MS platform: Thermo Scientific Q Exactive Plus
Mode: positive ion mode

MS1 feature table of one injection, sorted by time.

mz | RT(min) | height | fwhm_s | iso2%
386.275 | 7.61 | 5.6e5 | 8 | -
338.194 | 7.62 | 1.3e6 | 4 | -
346.707 | 7.62 | 7.9e5 | 4 | -
534.348 | 7.62 | 4.9e5 | 4 | -
710.416 | 7.64 | 2.5e6 | 10 | 9
502.233 | 7.65 | 1.4e6 | 5 | -
659.356 | 7.67 | 8.3e5 | 4 | -
299.113 | 7.68 | 3.0e6 | 4 | -
237.076 | 7.68 | 1.2e6 | 4 | -
622.401 | 7.68 | 6.8e5 | 5 | -
391.741 | 7.68 | 4.9e5 | 11 | -
504.337 | 7.68 | 4.9e5 | 11 | -
347.199 | 7.69 | 1.7e6 | 7 | -
321.095 | 7.69 | 1.2e6 | 4 | -
409.259 | 7.69 | 1.2e6 | 8 | -
316.139 | 7.69 | 9.4e5 | 5 | -
193.050 | 7.69 | 6.4e5 | 5 | -
319.697 | 7.71 | 1.1e6 | 4 | -
638.387 | 7.71 | 7.6e5 | 4 | -
303.170 | 7.71 | 5.8e5 | 7 | -
355.712 | 7.73 | 3.1e6 | 9 | -
347.701 | 7.73 | 5.5e5 | 7 | -
337.176 | 7.75 | 2.3e6 | 5 | -
182.081 | 7.75 | 7.5e5 | 5 | -
400.254 | 7.75 | 6.8e5 | 14 | -
164.071 | 7.75 | 5.1e5 | 4 | -
393.264 | 7.79 | 2.3e6 | 4 | -
723.437 | 7.79 | 1.1e6 | 4 | 12
381.726 | 7.79 | 6.9e5 | 4 | -
768.494 | 7.79 | 6.5e5 | 4 | -
531.301 | 7.79 | 6.3e5 | 4 | -
82.273 | 7.79 | 5.3e5 | 4 | -
754.443 | 7.81 | 1.5e6 | 10 | -
360.207 | 7.81 | 1.3e6 | 4 | -
321.145 | 7.81 | 1.0e6 | 8 | -
368.720 | 7.81 | 7.0e5 | 4 | -
100.076 | 7.84 | 1.4e6 | 209 | -
431.272 | 7.86 | 1.1e6 | 10 | -
197.117 | 7.86 | 8.7e5 | 4 | -
192.160 | 7.86 | 5.0e5 | 4 | -
342.231 | 7.87 | 5.6e5 | 4 | -
755.446 | 7.87 | 5.6e5 | 10 | -
430.301 | 7.89 | 6.3e5 | 7 | -
377.725 | 7.91 | 3.7e6 | 9 | -
369.212 | 7.91 | 2.1e6 | 6 | -
245.092 | 7.92 | 6.2e5 | 4 | -
563.224 | 7.92 | 5.1e5 | 4 | -
319.129 | 7.93 | 5.0e5 | 7 | -
415.277 | 7.95 | 2.2e6 | 4 | -
393.229 | 7.95 | 9.5e5 | 10 | -
307.165 | 7.95 | 9.2e5 | 4 | -
403.739 | 7.95 | 9.0e5 | 3 | -
767.463 | 7.95 | 7.2e5 | 3 | -
146.060 | 7.97 | 1.9e6 | 5 | -
382.220 | 7.97 | 1.4e6 | 4 | -
163.133 | 7.97 | 7.5e5 | 7 | -
390.733 | 7.97 | 7.1e5 | 4 | -
251.103 | 7.97 | 6.3e5 | 5 | -
453.285 | 7.99 | 1.1e6 | 10 | -
592.354 | 8.01 | 3.4e6 | 4 | 7
798.469 | 8.03 | 1.0e6 | 9 | -
364.244 | 8.04 | 7.6e5 | 4 | -
444.280 | 8.04 | 5.4e5 | 11 | -
343.139 | 8.07 | 4.0e6 | 4 | 2
399.738 | 8.07 | 3.9e6 | 9 | -
365.121 | 8.07 | 3.0e6 | 4 | 3
388.196 | 8.07 | 2.3e6 | 5 | 3
391.225 | 8.07 | 2.3e6 | 6 | -
237.076 | 8.07 | 1.9e6 | 4 | -
422.267 | 8.07 | 5.1e5 | 9 | -
391.176 | 8.08 | 1.1e6 | 3 | -
437.290 | 8.11 | 2.3e6 | 4 | -
425.752 | 8.11 | 7.2e5 | 4 | -
415.242 | 8.12 | 1.1e6 | 10 | -
404.233 | 8.13 | 1.3e6 | 4 | -
475.298 | 8.13 | 1.1e6 | 9 | -
842.495 | 8.13 | 7.9e5 | 9 | -
474.327 | 8.13 | 5.5e5 | 8 | -
412.746 | 8.13 | 5.2e5 | 5 | -
321.145 | 8.16 | 8.3e5 | 5 | -
636.380 | 8.22 | 2.9e6 | 4 | 7
413.238 | 8.22 | 2.0e6 | 6 | -
386.257 | 8.22 | 8.2e5 | 4 | -
318.694 | 8.22 | 5.9e5 | 4 | -
327.207 | 8.22 | 5.3e5 | 4 | -
377.743 | 8.22 | 5.0e5 | 4 | -
421.751 | 8.23 | 4.2e6 | 8 | -
119.049 | 8.23 | 5.7e5 | 6 | -
459.303 | 8.24 | 1.8e6 | 4 | -
447.766 | 8.24 | 7.5e5 | 4 | -
305.150 | 8.24 | 6.9e5 | 6 | -
872.542 | 8.25 | 4.0e6 | 4 | 12
337.176 | 8.27 | 4.0e6 | 4 | -
437.255 | 8.27 | 1.2e6 | 9 | -
497.311 | 8.27 | 1.1e6 | 9 | -
426.246 | 8.28 | 1.1e6 | 4 | -
434.759 | 8.28 | 5.5e5 | 3 | -
488.306 | 8.29 | 5.0e5 | 6 | -
101.060 | 8.32 | 5.8e5 | 17 | -
253.151 | 8.32 | 5.3e5 | 3 | -
886.521 | 8.34 | 5.4e5 | 9 | 16
443.764 | 8.36 | 3.8e6 | 8 | -
435.251 | 8.36 | 2.1e6 | 6 | -
408.269 | 8.36 | 1.2e6 | 4 | -
399.756 | 8.36 | 5.2e5 | 4 | -
518.353 | 8.36 | 5.0e5 | 7 | -
916.568 | 8.38 | 2.4e6 | 4 | 13
481.316 | 8.38 | 1.8e6 | 4 | -
387.165 | 8.39 | 3.4e6 | 4 | 3
432.223 | 8.39 | 2.2e6 | 5 | 4
409.147 | 8.39 | 2.2e6 | 5 | -
519.324 | 8.39 | 9.4e5 | 9 | -
469.778 | 8.39 | 8.5e5 | 4 | -
237.075 | 8.39 | 8.0e5 | 4 | -
349.220 | 8.40 | 2.6e6 | 4 | -
680.406 | 8.40 | 1.9e6 | 4 | 9
340.707 | 8.40 | 1.5e6 | 4 | -
332.193 | 8.40 | 7.7e5 | 4 | -
459.268 | 8.41 | 1.3e6 | 10 | -
448.259 | 8.41 | 1.0e6 | 4 | -
139.039 | 8.46 | 8.0e5 | 5 | -
176.071 | 8.48 | 1.1e6 | 4 | -
130.065 | 8.48 | 5.2e5 | 6 | -
465.777 | 8.50 | 4.1e6 | 8 | -
98.512 | 8.50 | 2.4e6 | 298 | -
457.264 | 8.50 | 2.2e6 | 6 | -
368.207 | 8.51 | 1.8e6 | 4 | -
503.329 | 8.51 | 1.2e6 | 4 | -
430.283 | 8.51 | 1.0e6 | 3 | -
491.791 | 8.51 | 6.9e5 | 4 | -
421.769 | 8.51 | 5.5e5 | 4 | -
960.594 | 8.52 | 2.0e6 | 3 | 16
541.337 | 8.52 | 1.0e6 | 9 | -
532.332 | 8.52 | 5.5e5 | 4 | -
481.281 | 8.55 | 1.2e6 | 9 | -
470.272 | 8.55 | 1.1e6 | 4 | -
187.126 | 8.56 | 9.0e5 | 649 | -
174.185 | 8.56 | 7.8e5 | 4 | -
371.233 | 8.57 | 3.9e6 | 4 | -
362.720 | 8.57 | 1.7e6 | 4 | -
724.432 | 8.57 | 1.5e6 | 4 | 9
354.206 | 8.57 | 8.2e5 | 4 | -
127.015 | 8.59 | 4.3e6 | 4 | -
228.136 | 8.59 | 2.0e6 | 4 | -
205.060 | 8.59 | 1.1e6 | 4 | -
365.149 | 8.59 | 8.9e5 | 3 | -
382.210 | 8.61 | 1.8e6 | 4 | -
468.249 | 8.61 | 5.2e5 | 3 | -
487.790 | 8.63 | 3.8e6 | 8 | -
334.155 | 8.63 | 1.9e6 | 3 | -
479.277 | 8.63 | 1.9e6 | 6 | -
1004.620 | 8.64 | 2.5e6 | 4 | 14
431.191 | 8.64 | 2.1e6 | 5 | -
525.343 | 8.64 | 1.3e6 | 4 | -
452.296 | 8.64 | 1.1e6 | 4 | -
453.173 | 8.64 | 8.8e5 | 6 | -
513.804 | 8.64 | 8.3e5 | 4 | -
563.351 | 8.64 | 7.8e5 | 10 | -
443.782 | 8.64 | 6.3e5 | 3 | -
237.075 | 8.64 | 5.6e5 | 5 | -
476.249 | 8.65 | 1.4e6 | 5 | -
503.294 | 8.68 | 1.1e6 | 10 | -
492.285 | 8.68 | 8.5e5 | 4 | -
349.176 | 8.68 | 7.0e5 | 5 | -
462.197 | 8.71 | 5.9e5 | 13 | -
384.733 | 8.73 | 2.6e6 | 4 | -
768.459 | 8.73 | 8.9e5 | 4 | -
376.220 | 8.73 | 8.5e5 | 4 | -
509.804 | 8.75 | 3.7e6 | 7 | -
501.290 | 8.75 | 1.9e6 | 6 | -
637.323 | 8.75 | 1.3e6 | 3 | -
1048.647 | 8.75 | 9.8e5 | 4 | 17
547.356 | 8.75 | 8.0e5 | 4 | -
468.249 | 8.75 | 7.7e5 | 3 | -
341.147 | 8.75 | 7.3e5 | 5 | -
535.817 | 8.75 | 6.2e5 | 3 | -
659.305 | 8.76 | 1.0e6 | 3 | -
585.364 | 8.76 | 6.9e5 | 9 | -
303.170 | 8.77 | 1.6e6 | 5 | -
474.309 | 8.77 | 9.4e5 | 4 | -
607.312 | 8.77 | 6.0e5 | 5 | -
465.796 | 8.77 | 5.0e5 | 4 | -
309.227 | 8.79 | 3.9e6 | 10 | 2
326.254 | 8.79 | 1.4e6 | 10 | -
514.298 | 8.79 | 7.6e5 | 4 | -
525.307 | 8.81 | 1.1e6 | 10 | -
262.238 | 8.83 | 8.3e5 | 4 | -
171.149 | 8.84 | 1.7e6 | 647 | -
335.160 | 8.84 | 1.2e6 | 5 | -
333.144 | 8.84 | 9.6e5 | 4 | -
301.118 | 8.84 | 5.0e5 | 4 | -
531.817 | 8.85 | 3.4e6 | 6 | -
523.303 | 8.85 | 2.0e6 | 5 | -
569.370 | 8.85 | 8.1e5 | 3 | -
368.207 | 8.85 | 7.0e5 | 4 | -
557.831 | 8.85 | 6.7e5 | 3 | -
607.377 | 8.85 | 6.7e5 | 8 | -
400.236 | 8.85 | 6.4e5 | 5 | -
475.217 | 8.87 | 2.0e6 | 4 | 5
1092.673 | 8.87 | 1.1e6 | 4 | 20
